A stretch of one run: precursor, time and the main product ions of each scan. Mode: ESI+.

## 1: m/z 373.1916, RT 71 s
373.1904 = 999
371.1761 = 264
247.9184 = 77
196.1009 = 51
149.0775 = 44
309.9455 = 44
357.1959 = 42
93.0442 = 41
315.1464 = 41
357.1573 = 41
167.0950 = 41
353.1609 = 41
135.0575 = 40
301.1667 = 40

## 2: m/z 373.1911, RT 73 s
373.1920 = 999
371.1754 = 335
331.1465 = 101
355.9509 = 92
357.1620 = 81
353.1643 = 72
145.0816 = 64
339.1829 = 61
355.1847 = 61
175.0590 = 59
331.9438 = 56
100.9430 = 54
245.9272 = 53
313.9414 = 52

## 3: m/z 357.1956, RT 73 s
357.1963 = 999
355.1787 = 243
355.2150 = 211
159.0953 = 136
171.0980 = 120
165.0695 = 116
183.0972 = 106
91.0255 = 104
159.0611 = 104
133.0786 = 94
135.0932 = 87
151.0939 = 87
169.0839 = 82
119.0598 = 79

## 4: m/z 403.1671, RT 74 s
369.1602 = 999
358.2300 = 298
403.1669 = 285
370.1636 = 199
257.0645 = 127
329.1279 = 102
359.2361 = 93
145.0789 = 85
301.1694 = 67
387.1747 = 67
401.1878 = 61
173.0752 = 53
159.0638 = 49
341.1992 = 49

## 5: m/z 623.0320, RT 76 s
623.0318 = 999
540.0042 = 870
477.9864 = 318
558.0155 = 293
475.9897 = 187
393.9644 = 181
455.9825 = 146
413.9718 = 127
415.9666 = 116
541.0068 = 97
331.9449 = 86
351.9523 = 73
289.9326 = 56
457.9790 = 50

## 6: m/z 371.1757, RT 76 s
371.1756 = 999
369.1608 = 100
328.2192 = 92
147.0585 = 68
353.1612 = 64
247.9182 = 57
355.1828 = 54
297.9818 = 54
166.0667 = 54
276.9730 = 47
119.0606 = 47
329.1602 = 47
224.1628 = 45
297.1339 = 42

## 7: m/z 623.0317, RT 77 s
623.0313 = 999
540.0041 = 853
477.9860 = 325
558.0148 = 272
393.9643 = 186
475.9906 = 185
455.9835 = 148
413.9715 = 125
415.9673 = 109
541.0053 = 96
331.9449 = 95
289.9327 = 57
351.9521 = 56
457.9786 = 48

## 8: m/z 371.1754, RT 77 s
371.1754 = 999
369.1590 = 96
353.1637 = 60
327.1447 = 50
328.2172 = 45
192.0886 = 43
137.0379 = 42
297.9782 = 42
105.0476 = 40
131.0626 = 40
369.2005 = 39
135.0569 = 38
211.1307 = 37
297.1338 = 36

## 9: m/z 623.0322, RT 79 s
623.0311 = 999
540.0040 = 775
477.9865 = 281
558.0156 = 253
475.9906 = 179
393.9647 = 163
455.9840 = 150
415.9672 = 106
413.9717 = 101
331.9454 = 92
541.0056 = 88
351.9528 = 69
457.9785 = 56
289.9317 = 48

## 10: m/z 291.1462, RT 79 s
291.1460 = 999
119.0621 = 112
109.0782 = 80
161.1124 = 73
161.0762 = 69
137.0716 = 60
159.0993 = 55
197.1110 = 48
157.0832 = 47
209.0629 = 47
146.0827 = 46
169.0839 = 44
273.1330 = 43
133.0788 = 42

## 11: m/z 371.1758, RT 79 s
371.1747 = 999
327.1458 = 72
355.9422 = 70
353.1617 = 67
271.9207 = 56
149.0724 = 48
201.1106 = 47
297.9813 = 47
341.1619 = 47
173.1147 = 46
299.1522 = 43
145.0439 = 42
133.0791 = 42
369.1608 = 41

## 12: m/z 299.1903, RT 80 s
145.0796 = 999
173.0771 = 746
131.0626 = 512
119.0622 = 483
143.0657 = 451
169.0819 = 436
157.0822 = 410
105.0452 = 394
161.0771 = 369
171.0976 = 332
183.0975 = 328
159.0591 = 307
159.0972 = 292
93.0416 = 282

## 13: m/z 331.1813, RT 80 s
145.0804 = 999
105.0447 = 988
119.0614 = 875
107.0594 = 827
131.0626 = 772
143.0643 = 753
171.0979 = 650
147.0956 = 639
147.0584 = 637
161.0765 = 587
135.0578 = 577
159.0616 = 575
121.0411 = 574
163.0911 = 573

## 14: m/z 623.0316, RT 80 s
623.0316 = 999
540.0043 = 809
477.9863 = 313
558.0151 = 278
393.9648 = 198
475.9909 = 196
455.9834 = 173
413.9727 = 130
415.9674 = 129
331.9446 = 102
541.0067 = 101
351.9529 = 77
457.9792 = 53
289.9322 = 48

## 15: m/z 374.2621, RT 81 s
374.2633 = 999
372.1823 = 623
341.1697 = 291
145.0816 = 247
247.9222 = 242
299.1469 = 231
356.2461 = 225
177.0725 = 214
169.0800 = 213
105.0452 = 204
297.9785 = 197
147.0576 = 188
95.0576 = 183
296.9265 = 181

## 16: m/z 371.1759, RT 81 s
371.1773 = 999
105.0444 = 179
313.1272 = 174
247.9202 = 144
58.9272 = 116
149.0772 = 114
297.9791 = 104
163.0917 = 104
369.1912 = 104
369.1626 = 95
355.1818 = 92
355.9458 = 91
119.0592 = 85
159.0955 = 75

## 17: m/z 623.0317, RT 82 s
623.0316 = 999
540.0036 = 874
477.9855 = 348
558.0154 = 273
393.9643 = 216
475.9903 = 185
455.9831 = 181
415.9665 = 133
413.9717 = 131
331.9455 = 116
541.0071 = 88
351.9518 = 75
289.9319 = 62
457.9784 = 59

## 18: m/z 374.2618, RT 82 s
374.2623 = 999
372.1800 = 500
121.0754 = 380
147.0952 = 333
372.2409 = 285
247.9210 = 273
119.0606 = 241
315.1470 = 237
355.9486 = 206
107.0593 = 188
199.1322 = 188
229.9089 = 187
197.1129 = 182
353.9545 = 166

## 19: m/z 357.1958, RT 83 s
357.1967 = 999
355.1801 = 358
339.1808 = 127
301.1305 = 122
147.0958 = 115
81.0413 = 96
183.0972 = 96
119.0608 = 91
131.0621 = 90
175.1302 = 71
105.0467 = 69
145.0810 = 67
229.1060 = 66
239.1304 = 66

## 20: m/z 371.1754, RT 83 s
371.1769 = 999
369.1605 = 174
369.1962 = 138
313.1282 = 137
247.9177 = 117
105.0455 = 116
159.0979 = 103
133.0788 = 102
95.0590 = 99
353.1612 = 89
131.0632 = 88
341.1624 = 88
271.9186 = 73
201.0714 = 71

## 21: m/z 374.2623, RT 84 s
374.2629 = 999
372.1795 = 765
149.0762 = 535
143.0637 = 505
247.9194 = 475
161.0741 = 433
313.1360 = 394
371.1764 = 379
341.1638 = 375
355.1809 = 355
327.1514 = 342
93.0404 = 336
157.0830 = 334
317.1665 = 332

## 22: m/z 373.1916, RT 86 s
373.1917 = 999
371.1771 = 668
333.9442 = 87
313.9313 = 83
145.0798 = 82
133.0797 = 80
327.1484 = 79
143.0659 = 75
329.1635 = 74
81.0419 = 72
157.0819 = 71
355.9482 = 69
227.1274 = 66
163.0518 = 64

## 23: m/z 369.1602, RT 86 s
369.1597 = 999
305.1978 = 570
135.0583 = 525
107.0601 = 408
161.0765 = 334
353.1628 = 334
105.0440 = 323
147.0594 = 312
119.0627 = 284
145.0785 = 263
157.0811 = 257
167.0523 = 250
121.0426 = 241
81.0402 = 238

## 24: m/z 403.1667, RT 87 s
369.1605 = 999
370.1638 = 285
401.1897 = 115
371.1727 = 100
387.1677 = 76
151.0547 = 66
373.1627 = 66
115.9371 = 60
271.0867 = 58
143.0664 = 57
257.0672 = 56
291.1155 = 54
341.1641 = 54
159.0612 = 52

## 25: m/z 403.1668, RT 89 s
369.1589 = 999
401.1847 = 195
403.1659 = 188
370.1623 = 146
341.2006 = 104
301.1685 = 88
331.1366 = 72
105.0437 = 71
257.0643 = 69
353.1599 = 68
217.0670 = 67
385.1858 = 64
163.0521 = 63
359.1317 = 62

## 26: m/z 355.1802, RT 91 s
355.1803 = 999
91.0276 = 122
153.0721 = 109
353.2054 = 108
155.0690 = 99
185.0764 = 93
145.0806 = 72
183.0988 = 68
131.0616 = 63
207.0965 = 62
205.1002 = 61
105.0468 = 60
187.0928 = 59
159.0958 = 56

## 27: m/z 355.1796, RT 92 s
355.1791 = 999
339.1810 = 124
105.0454 = 115
169.0824 = 113
133.0782 = 106
119.0641 = 100
153.0677 = 86
184.1053 = 80
171.0606 = 78
295.1085 = 77
131.0628 = 72
109.0769 = 70
195.1077 = 68
95.0235 = 67

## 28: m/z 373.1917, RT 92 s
373.1914 = 999
371.1765 = 518
355.1768 = 118
317.1244 = 100
327.1503 = 95
107.0585 = 78
105.0435 = 70
275.1143 = 67
297.9797 = 63
171.0990 = 58
339.1867 = 57
313.9299 = 56
159.0585 = 54
120.9535 = 53

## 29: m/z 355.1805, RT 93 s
355.1807 = 999
93.0439 = 93
95.0596 = 89
107.0578 = 84
173.1118 = 80
353.1945 = 79
79.0240 = 71
353.1716 = 66
147.0955 = 64
226.1185 = 64
339.1818 = 62
123.0564 = 60
322.8649 = 60
183.0898 = 59

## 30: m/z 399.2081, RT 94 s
399.2094 = 999
339.1884 = 232
115.9340 = 192
133.9475 = 125
341.1994 = 104
119.0638 = 84
369.1583 = 81
161.0782 = 75
159.0970 = 74
163.0935 = 73
357.1901 = 72
183.0966 = 71
149.0770 = 62
340.1856 = 60

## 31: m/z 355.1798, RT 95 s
355.1791 = 999
353.1954 = 136
121.0756 = 128
109.0418 = 126
147.0602 = 123
157.0797 = 121
119.0612 = 117
339.1819 = 116
131.0610 = 111
185.1131 = 106
128.0395 = 84
167.0683 = 77
189.1089 = 76
95.0577 = 75

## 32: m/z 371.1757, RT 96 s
371.1748 = 999
369.1597 = 567
247.9221 = 139
145.0806 = 123
133.0797 = 121
313.9311 = 97
105.0434 = 84
159.0956 = 82
271.9224 = 82
353.1603 = 81
187.0941 = 73
191.0845 = 73
331.9488 = 73
189.0714 = 72

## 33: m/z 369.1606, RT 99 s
369.1593 = 999
367.1426 = 44
123.0558 = 42
133.0777 = 39
105.0431 = 33
119.0607 = 33
95.0585 = 31
145.0805 = 30
353.9471 = 29
100.9442 = 29
137.0780 = 28
157.0842 = 28
355.9445 = 27
135.0594 = 27

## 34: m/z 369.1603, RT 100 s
369.1603 = 999
131.0610 = 43
191.0888 = 37
343.1801 = 32
149.0735 = 31
367.1447 = 30
100.9449 = 29
123.0573 = 29
157.0811 = 26
145.0792 = 26
163.0555 = 25
353.9492 = 25
135.0576 = 24
107.0614 = 23

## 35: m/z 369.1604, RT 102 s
369.1576 = 999
105.0444 = 147
119.0609 = 126
133.0788 = 105
331.9446 = 99
95.0237 = 89
100.9434 = 84
161.0350 = 75
294.9278 = 74
150.0769 = 70
151.0506 = 69
159.0946 = 68
125.9660 = 65
145.0800 = 65

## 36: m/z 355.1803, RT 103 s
355.1815 = 999
145.0813 = 133
121.0791 = 119
353.1991 = 66
131.0627 = 65
133.0777 = 62
147.0581 = 61
147.0970 = 54
203.0930 = 49
143.0688 = 48
157.0778 = 45
173.0342 = 43
173.0792 = 42
275.1190 = 42

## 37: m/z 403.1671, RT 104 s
369.1591 = 999
370.1694 = 241
403.1651 = 181
257.0657 = 166
401.1858 = 144
329.1261 = 137
303.1106 = 120
219.0495 = 117
301.1319 = 108
371.1469 = 80
245.1075 = 79
245.0695 = 76
169.0812 = 71
385.1850 = 68

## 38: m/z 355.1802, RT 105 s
355.1773 = 999
105.0441 = 115
143.0629 = 101
119.0618 = 97
147.0606 = 91
133.0788 = 91
153.0690 = 86
171.0991 = 77
107.0623 = 67
117.0451 = 64
93.0414 = 64
275.1104 = 56
353.1610 = 52
329.1664 = 51

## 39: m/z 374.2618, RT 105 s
374.2609 = 999
145.0797 = 125
133.0797 = 120
121.0768 = 115
161.0764 = 109
159.0959 = 107
93.0433 = 94
131.0628 = 92
95.0579 = 90
183.0991 = 83
157.0826 = 81
107.0601 = 81
177.0723 = 80
173.1141 = 79

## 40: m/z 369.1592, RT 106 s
369.1598 = 999
105.0429 = 51
247.9230 = 40
135.0951 = 34
133.0787 = 31
205.1055 = 28
91.0257 = 26
188.9028 = 24
147.0559 = 22
189.1103 = 22
151.0532 = 21
145.0789 = 20
134.0491 = 20
121.0756 = 20

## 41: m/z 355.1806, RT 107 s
355.1802 = 999
107.0614 = 139
353.1659 = 92
149.0759 = 88
121.0775 = 78
133.0789 = 73
145.0833 = 73
171.0959 = 69
297.1230 = 65
159.0948 = 63
282.9544 = 60
135.0916 = 59
91.0264 = 58
187.1277 = 58

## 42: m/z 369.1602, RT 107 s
369.1590 = 999
100.9435 = 44
119.0622 = 33
145.0797 = 33
247.9162 = 32
161.0768 = 27
313.9315 = 25
105.0428 = 21
147.0916 = 21
95.0577 = 20
171.0965 = 19
107.0632 = 18
125.0742 = 18
201.0066 = 18

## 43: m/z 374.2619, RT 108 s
374.2618 = 999
107.0610 = 171
121.0764 = 156
163.0545 = 156
119.0615 = 154
145.0798 = 149
147.0954 = 145
159.0965 = 125
133.0794 = 123
177.0733 = 117
149.0752 = 109
169.0800 = 99
105.0446 = 94
157.0814 = 86

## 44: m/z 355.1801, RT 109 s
355.1808 = 999
93.0431 = 93
197.1170 = 93
171.0973 = 82
157.0752 = 80
151.0522 = 76
153.0730 = 74
353.2035 = 70
159.0974 = 63
125.0735 = 62
109.0735 = 60
299.1893 = 58
123.0585 = 54
210.1247 = 54

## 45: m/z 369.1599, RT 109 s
369.1598 = 999
133.0777 = 140
123.0564 = 134
247.9165 = 108
123.0954 = 95
147.0591 = 90
131.0654 = 85
353.1671 = 84
105.0442 = 80
93.0412 = 75
327.2194 = 75
161.0757 = 67
119.0613 = 66
100.9432 = 62

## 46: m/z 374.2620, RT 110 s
374.2637 = 999
372.1853 = 166
157.0802 = 152
143.0640 = 149
135.0598 = 115
175.0941 = 115
315.1489 = 113
119.0606 = 111
187.0919 = 111
161.0767 = 100
341.1677 = 97
147.0572 = 96
217.1065 = 96
93.0411 = 96

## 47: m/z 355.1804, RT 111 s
355.1810 = 999
153.0694 = 314
133.0788 = 310
275.1125 = 307
159.0977 = 223
119.0619 = 213
81.0413 = 211
107.0600 = 210
299.1888 = 192
145.0784 = 187
93.0434 = 183
143.0638 = 182
161.0767 = 169
353.2014 = 160

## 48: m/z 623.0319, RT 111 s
623.0317 = 999
540.0041 = 833
477.9862 = 320
558.0154 = 253
475.9899 = 196
393.9644 = 180
455.9835 = 148
413.9720 = 120
415.9670 = 114
541.0064 = 102
331.9452 = 101
351.9518 = 78
289.9314 = 56
457.9794 = 45

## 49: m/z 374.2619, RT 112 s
374.2612 = 999
301.1693 = 336
315.1441 = 205
341.1675 = 177
145.0797 = 160
93.0438 = 151
372.1808 = 145
297.9792 = 134
120.9539 = 128
149.0389 = 124
247.9191 = 122
135.0573 = 115
161.0738 = 112
159.0972 = 109

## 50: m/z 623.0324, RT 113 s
623.0322 = 999
540.0042 = 821
477.9863 = 294
558.0156 = 271
475.9906 = 193
393.9637 = 193
455.9827 = 175
415.9669 = 121
413.9702 = 107
331.9459 = 92
541.0071 = 87
351.9528 = 60
289.9331 = 57
457.9801 = 50

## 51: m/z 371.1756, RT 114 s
371.1747 = 999
369.1587 = 200
343.1392 = 154
327.1451 = 112
105.0443 = 102
355.1754 = 96
133.0792 = 96
341.1660 = 81
119.0618 = 79
353.1631 = 77
297.9810 = 70
58.9289 = 62
301.1668 = 61
299.1508 = 59

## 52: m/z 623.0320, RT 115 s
623.0314 = 999
540.0045 = 865
477.9856 = 312
558.0154 = 305
475.9896 = 192
393.9641 = 177
455.9831 = 171
413.9710 = 118
415.9676 = 107
331.9454 = 101
541.0086 = 86
289.9332 = 60
351.9522 = 59
457.9795 = 50

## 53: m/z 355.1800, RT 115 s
355.1799 = 999
145.0823 = 149
275.1136 = 108
183.1014 = 100
109.0402 = 94
149.0740 = 91
123.0585 = 84
169.0820 = 79
134.0114 = 78
147.0636 = 74
160.1010 = 73
121.0773 = 71
91.0244 = 70
137.0728 = 70

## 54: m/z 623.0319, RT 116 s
623.0313 = 999
540.0039 = 823
477.9859 = 336
558.0147 = 273
393.9633 = 186
475.9904 = 177
455.9835 = 172
413.9716 = 108
415.9662 = 106
331.9457 = 98
541.0082 = 97
289.9319 = 68
351.9523 = 64
457.9789 = 48

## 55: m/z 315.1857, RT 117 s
93.0433 = 999
133.0782 = 928
105.0441 = 876
119.0612 = 823
145.0804 = 795
161.0758 = 769
131.0625 = 716
143.0635 = 687
121.0770 = 582
183.1004 = 520
91.0265 = 518
135.0584 = 517
149.0768 = 517
157.0799 = 503

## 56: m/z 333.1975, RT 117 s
157.0804 = 999
143.0633 = 915
209.1173 = 822
131.0629 = 804
133.0784 = 787
145.0793 = 753
159.0961 = 661
171.0973 = 654
119.0617 = 621
121.0781 = 603
161.0768 = 559
107.0596 = 541
121.0413 = 539
211.1320 = 531

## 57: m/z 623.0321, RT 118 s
623.0317 = 999
540.0043 = 778
477.9853 = 297
558.0157 = 250
393.9643 = 180
475.9894 = 178
455.9832 = 147
413.9713 = 106
541.0060 = 93
331.9456 = 92
415.9670 = 92
351.9517 = 65
289.9329 = 54
457.9778 = 54

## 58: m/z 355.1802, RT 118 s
355.1803 = 999
134.0126 = 121
119.0625 = 106
107.0604 = 101
275.1156 = 93
157.0789 = 85
133.0769 = 71
329.1620 = 70
95.0235 = 68
121.0771 = 68
145.0788 = 60
105.0442 = 52
131.0632 = 52
191.0508 = 48

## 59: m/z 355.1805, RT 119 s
355.1784 = 999
153.0715 = 118
159.0972 = 112
95.0224 = 106
91.0272 = 94
175.0932 = 94
353.1583 = 90
121.0762 = 84
95.0560 = 82
143.0654 = 81
275.1091 = 80
161.1118 = 73
123.0561 = 71
133.0816 = 62

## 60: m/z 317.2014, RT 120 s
105.0440 = 999
145.0798 = 989
161.0756 = 983
143.0627 = 929
133.0786 = 923
121.0763 = 815
119.0623 = 807
107.0603 = 796
147.0963 = 779
157.0819 = 736
93.0423 = 696
135.0582 = 669
159.0959 = 641
149.0746 = 610

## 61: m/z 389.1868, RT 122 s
389.1864 = 999
387.2079 = 453
387.1697 = 345
371.1739 = 186
343.1881 = 123
369.1979 = 116
315.1431 = 97
189.0745 = 93
143.0630 = 89
327.2194 = 87
373.1929 = 85
109.0403 = 76
325.1327 = 74
183.0954 = 69

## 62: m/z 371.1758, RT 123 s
371.1763 = 999
369.1595 = 184
84.9999 = 174
341.1626 = 111
327.1449 = 109
287.1147 = 87
353.1639 = 84
355.1795 = 77
315.1472 = 70
325.1679 = 70
369.1938 = 70
171.0648 = 68
79.0284 = 63
177.1455 = 62

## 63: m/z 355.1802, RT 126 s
355.1800 = 999
153.0715 = 36
145.0776 = 35
109.0395 = 33
107.0622 = 32
105.0443 = 31
143.0653 = 27
175.0916 = 25
173.1118 = 23
95.0590 = 22
149.0743 = 22
133.0789 = 21
189.1099 = 20
173.0759 = 20

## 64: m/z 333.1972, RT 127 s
157.0806 = 999
209.1156 = 764
145.0790 = 710
119.0618 = 660
143.0638 = 644
171.0983 = 635
169.0819 = 630
105.0438 = 600
107.0600 = 551
173.0772 = 543
183.0989 = 540
131.0628 = 535
211.1329 = 519
135.0583 = 506

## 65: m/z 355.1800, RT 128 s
355.1796 = 999
105.0457 = 33
143.0643 = 31
159.0995 = 25
91.0281 = 22
119.0607 = 21
145.0786 = 21
93.0425 = 19
157.0830 = 16
197.1151 = 16
109.0411 = 16
201.1483 = 16
353.2181 = 16
137.0388 = 16

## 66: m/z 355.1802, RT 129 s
355.1812 = 999
133.0795 = 42
81.0422 = 34
119.0653 = 34
95.0588 = 33
131.0632 = 30
93.0417 = 27
125.0719 = 26
159.0954 = 26
353.1636 = 23
107.0603 = 23
161.0759 = 23
164.0608 = 22
91.0255 = 22

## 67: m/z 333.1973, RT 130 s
105.0453 = 999
145.0805 = 943
119.0620 = 906
133.0783 = 826
149.0759 = 747
169.0811 = 676
157.0808 = 666
195.1000 = 655
131.0633 = 639
159.0963 = 586
171.0975 = 576
135.0584 = 556
209.1165 = 536
175.0930 = 509

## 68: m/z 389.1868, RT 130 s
389.1859 = 999
387.1704 = 378
275.1140 = 217
387.2046 = 216
371.1794 = 144
165.0704 = 120
341.1660 = 93
173.0793 = 88
161.0761 = 82
331.9408 = 72
369.1960 = 71
345.1917 = 70
107.0592 = 70
175.0550 = 70

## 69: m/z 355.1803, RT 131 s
355.1808 = 999
149.0763 = 83
95.0588 = 67
133.0803 = 67
153.0686 = 58
125.0729 = 52
159.0942 = 51
189.0708 = 48
107.0633 = 47
125.0360 = 44
353.2000 = 44
183.0991 = 42
149.0372 = 41
145.0792 = 39

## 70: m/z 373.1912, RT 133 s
373.1914 = 999
371.1747 = 270
356.2479 = 173
301.1303 = 85
133.0791 = 83
121.0761 = 70
105.0439 = 70
157.0819 = 70
247.9180 = 64
177.0722 = 62
296.1310 = 57
183.1010 = 56
173.1144 = 55
229.1079 = 53

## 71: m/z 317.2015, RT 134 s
119.0614 = 999
105.0438 = 805
145.0801 = 722
157.0812 = 677
107.0604 = 589
133.0784 = 585
121.0783 = 539
147.0957 = 479
161.0762 = 461
143.0634 = 460
91.0274 = 455
93.0433 = 431
159.0968 = 421
171.0974 = 394

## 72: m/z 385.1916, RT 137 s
385.1939 = 999
275.1121 = 97
383.2120 = 96
325.2014 = 86
133.0798 = 81
119.0603 = 66
137.0780 = 66
343.1822 = 63
341.1705 = 60
331.1476 = 60
123.0554 = 59
137.0371 = 59
84.9322 = 57
355.1372 = 57

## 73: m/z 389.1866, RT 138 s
389.1883 = 999
275.1149 = 676
331.1795 = 575
387.1714 = 207
203.0506 = 205
387.2104 = 194
163.0551 = 148
345.1595 = 148
169.0841 = 146
371.1841 = 133
177.0737 = 127
276.1171 = 119
121.0785 = 113
373.1914 = 111

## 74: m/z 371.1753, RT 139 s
371.1758 = 999
369.1614 = 158
131.0627 = 142
133.0776 = 125
355.1740 = 114
247.9237 = 99
157.0804 = 92
177.0725 = 90
119.0616 = 87
354.1684 = 83
353.1599 = 82
175.0953 = 80
327.1475 = 78
145.0820 = 77

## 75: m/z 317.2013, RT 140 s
145.0794 = 999
119.0612 = 874
133.0778 = 787
143.0648 = 716
157.0810 = 671
107.0601 = 586
105.0459 = 579
159.0965 = 545
161.0778 = 538
171.0967 = 531
121.0768 = 501
93.0438 = 485
175.0928 = 473
131.0623 = 468

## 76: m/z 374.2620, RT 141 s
374.2617 = 999
145.0804 = 147
161.0773 = 141
157.0811 = 139
119.0621 = 131
93.0428 = 119
133.0789 = 117
105.0445 = 116
121.0769 = 110
143.0648 = 109
166.0657 = 84
107.0602 = 81
189.0738 = 80
159.0960 = 75

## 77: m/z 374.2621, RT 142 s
374.2624 = 999
161.0764 = 137
145.0804 = 127
169.0826 = 124
93.0421 = 119
177.0726 = 118
133.0789 = 117
105.0441 = 102
372.1769 = 98
157.0817 = 97
119.0616 = 94
147.0948 = 94
159.0961 = 93
166.0660 = 91

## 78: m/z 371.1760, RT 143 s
371.1762 = 999
133.0791 = 100
145.0794 = 90
369.1958 = 77
121.0760 = 77
131.0630 = 77
369.1604 = 75
119.0621 = 68
93.0425 = 65
353.1639 = 62
147.0955 = 54
95.0592 = 53
157.0818 = 52
161.0775 = 51

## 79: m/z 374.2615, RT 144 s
374.2618 = 999
372.1794 = 236
119.0612 = 197
145.0799 = 192
107.0613 = 182
173.0764 = 168
133.0773 = 160
105.0447 = 138
169.0843 = 129
147.0611 = 125
183.0993 = 124
157.0801 = 120
161.0773 = 120
177.0716 = 119

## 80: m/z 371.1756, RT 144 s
371.1761 = 999
161.0747 = 115
369.1668 = 109
327.1457 = 85
297.9797 = 78
341.1610 = 47
159.0604 = 47
121.0776 = 46
133.0790 = 45
353.1712 = 44
207.1014 = 43
120.9527 = 39
173.1122 = 37
254.9136 = 37

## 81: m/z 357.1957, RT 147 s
357.1947 = 999
355.1786 = 370
133.0792 = 163
211.1339 = 147
173.0780 = 137
119.0620 = 116
171.0959 = 95
91.0248 = 90
121.0786 = 84
93.0426 = 81
131.0631 = 81
185.1136 = 79
145.0790 = 76
117.0449 = 71

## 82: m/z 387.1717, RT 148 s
387.1700 = 999
203.0517 = 808
385.1906 = 706
325.1282 = 482
275.1133 = 238
341.1287 = 213
355.1418 = 197
327.1476 = 195
359.1774 = 189
137.0725 = 183
369.1618 = 164
353.1616 = 163
204.8672 = 159
107.0591 = 158

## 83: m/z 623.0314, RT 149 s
623.0313 = 999
540.0039 = 853
477.9856 = 324
558.0150 = 282
475.9896 = 202
393.9633 = 186
455.9837 = 180
413.9710 = 131
415.9680 = 121
541.0076 = 99
351.9518 = 85
331.9439 = 81
289.9314 = 58
457.9806 = 53

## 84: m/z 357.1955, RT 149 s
357.1968 = 999
355.1789 = 471
342.1967 = 273
197.1142 = 105
298.2062 = 88
131.0650 = 85
316.2233 = 81
355.2152 = 80
159.0937 = 74
145.0798 = 70
173.0797 = 62
91.0281 = 57
105.0441 = 53
133.0783 = 52

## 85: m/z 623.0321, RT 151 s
623.0314 = 999
540.0039 = 769
477.9854 = 279
558.0156 = 244
393.9648 = 165
475.9896 = 148
455.9833 = 122
413.9717 = 106
415.9675 = 104
541.0074 = 90
331.9457 = 81
351.9518 = 74
289.9330 = 52
457.9794 = 42

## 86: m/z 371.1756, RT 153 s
371.1769 = 999
257.1031 = 624
173.0387 = 613
369.1609 = 380
325.1320 = 219
339.1461 = 187
147.0575 = 183
311.1520 = 130
183.0821 = 101
189.0719 = 98
356.1789 = 88
271.1167 = 84
353.1617 = 83
354.1704 = 83

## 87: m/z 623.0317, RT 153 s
623.0314 = 999
540.0042 = 834
477.9855 = 279
558.0146 = 251
393.9649 = 163
475.9899 = 161
455.9839 = 123
415.9670 = 105
413.9702 = 100
541.0073 = 96
331.9463 = 79
351.9513 = 62
289.9330 = 47
457.9792 = 40

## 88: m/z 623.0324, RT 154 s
623.0322 = 999
540.0042 = 824
477.9860 = 329
558.0158 = 276
393.9645 = 190
475.9916 = 190
455.9838 = 155
413.9716 = 121
415.9671 = 118
331.9453 = 101
541.0072 = 98
351.9531 = 70
457.9790 = 56
289.9321 = 54

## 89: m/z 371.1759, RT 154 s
325.1307 = 999
371.1737 = 912
369.1615 = 199
339.1481 = 195
326.1335 = 173
257.1030 = 164
145.0812 = 128
189.0721 = 94
119.0630 = 87
173.0394 = 85
353.1655 = 52
177.0719 = 50
327.1392 = 47
187.0556 = 44

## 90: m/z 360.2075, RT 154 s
360.2070 = 999
131.0627 = 118
358.1978 = 106
133.0775 = 96
135.0575 = 91
145.0792 = 90
161.0770 = 81
342.1938 = 73
119.0614 = 67
157.0809 = 65
171.0992 = 65
91.0261 = 64
169.0797 = 57
177.0712 = 57

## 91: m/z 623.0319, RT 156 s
623.0313 = 999
540.0041 = 765
477.9865 = 274
558.0161 = 237
393.9645 = 146
475.9902 = 144
455.9832 = 126
415.9669 = 106
541.0058 = 94
413.9714 = 93
331.9453 = 81
351.9533 = 56
289.9318 = 40
457.9795 = 38

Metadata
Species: Sarcophyton glaucum
MS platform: maXis
Study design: Extracts of soft corals collected around an island in Indonesia were profiled by LC-MS/MS for molecular networking of diterpenoids such as cembranes. Samples are individual coral colonies plus reference samples, with no experimental intervention.
Setting: marine, 5-30 m depth
Extract: dichloromethane-methanol (1:1)
Material: soft coral, dried
Method: C18 reverse phase, ESI positive, maXis
Dataset: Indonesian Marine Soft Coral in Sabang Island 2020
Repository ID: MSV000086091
